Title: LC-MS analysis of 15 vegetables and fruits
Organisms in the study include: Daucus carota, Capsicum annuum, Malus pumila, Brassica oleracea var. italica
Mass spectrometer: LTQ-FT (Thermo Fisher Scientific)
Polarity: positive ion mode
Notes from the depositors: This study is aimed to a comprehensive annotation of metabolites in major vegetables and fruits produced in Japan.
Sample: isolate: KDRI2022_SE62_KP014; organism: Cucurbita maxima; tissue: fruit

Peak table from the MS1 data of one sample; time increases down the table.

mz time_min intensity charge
695.230 35.97 1.8e4 -
379.137 35.97 1.7e4 -
843.092 35.97 1.2e4 -
325.092 35.97 1.0e4 -
399.165 36.04 2.6e4 -
434.201 36.04 2.3e4 -
439.157 36.04 1.5e4 -
462.233 36.04 1.0e4 -
455.133 36.04 7.4e3 -
349.138 36.04 3.9e3 -
392.243 36.12 3.7e4 -
374.232 36.12 3.6e4 -
531.279 36.12 3.3e4 -
315.195 36.12 2.9e4 -
576.337 36.12 2.6e4 -
553.261 36.12 2.1e4 -
225.148 36.12 1.3e4 -
387.202 36.12 8.9e3 -
749.409 36.12 4.5e3 -
405.211 36.12 3.6e3 -
841.120 36.12 2.9e3 -
564.301 36.20 3.9e4 -
227.982 36.20 6.9e3 -
612.643 36.27 1.2e4 -
327.201 36.27 7.4e3 -
433.133 36.34 3.3e4 -
455.115 36.34 9.7e3 -
279.137 36.42 4.2e4 -
374.108 36.42 7.0e3 -
261.127 36.42 5.8e3 -
357.081 36.50 8.1e3 -
344.134 36.56 1.7e4 -
507.197 36.56 7.8e3 -
365.063 36.56 6.8e3 -
439.217 36.56 4.3e3 -
372.165 36.56 4.3e3 -
259.111 36.56 3.5e3 -
365.196 36.63 2.3e4 -
562.284 36.63 2.2e4 -
383.206 36.63 1.8e4 -
751.775 36.63 5.4e3 -
347.185 36.63 4.8e3 -
434.238 36.63 3.9e3 -
549.218 36.68 2.2e4 1
408.222 36.68 1.7e4 -
391.195 36.68 1.1e4 -
436.253 36.68 6.7e3 -
387.164 36.68 6.4e3 -
847.063 36.68 4.5e3 -
310.147 36.73 1.7e4 -
640.222 36.73 7.1e3 -
612.287 36.73 6.9e3 -
605.178 36.73 6.7e3 -
351.158 36.80 1.1e4 -
396.214 36.80 8.6e3 -
562.951 36.80 4.6e3 -
402.138 36.80 4.1e3 -
441.115 36.88 4.8e4 1
425.141 36.88 2.7e4 -
808.315 36.88 2.3e4 -
339.107 36.88 2.0e4 -
464.213 36.88 1.7e4 -
491.259 36.88 1.2e4 -
355.171 36.88 1.0e4 -
374.145 36.88 5.5e3 -
568.217 36.88 3.1e3 -
283.601 36.95 9.9e3 -
577.319 36.95 8.3e3 -
482.260 36.95 8.1e3 -
327.108 36.95 5.4e3 -
845.079 36.95 3.5e3 -
547.273 37.01 2.1e4 -
538.230 37.01 2.0e4 -
564.302 37.01 1.5e4 -
367.211 37.01 1.2e4 -
652.227 37.01 1.0e4 -
466.161 37.01 6.3e3 -
400.217 37.08 1.7e4 -
461.180 37.08 1.1e4 -
428.248 37.08 9.9e3 -
722.281 37.08 8.0e3 -
385.148 37.08 6.1e3 -
670.705 37.08 5.0e3 -
145.049 37.08 3.0e3 -
349.148 37.14 2.2e4 -
412.217 37.14 2.2e4 -
384.186 37.19 2.6e4 -
307.102 37.19 1.2e4 -
373.183 37.19 1.2e4 -
396.259 37.19 1.1e4 -
389.140 37.19 8.6e3 -
494.259 37.19 6.9e3 -
405.173 37.19 4.3e3 -
466.228 37.19 3.8e3 -
319.284 37.19 3.2e3 -
458.259 37.24 3.0e4 -
479.188 37.24 2.8e4 -
834.375 37.24 1.5e4 -
964.821 37.24 8.7e3 -
463.214 37.28 2.6e4 -
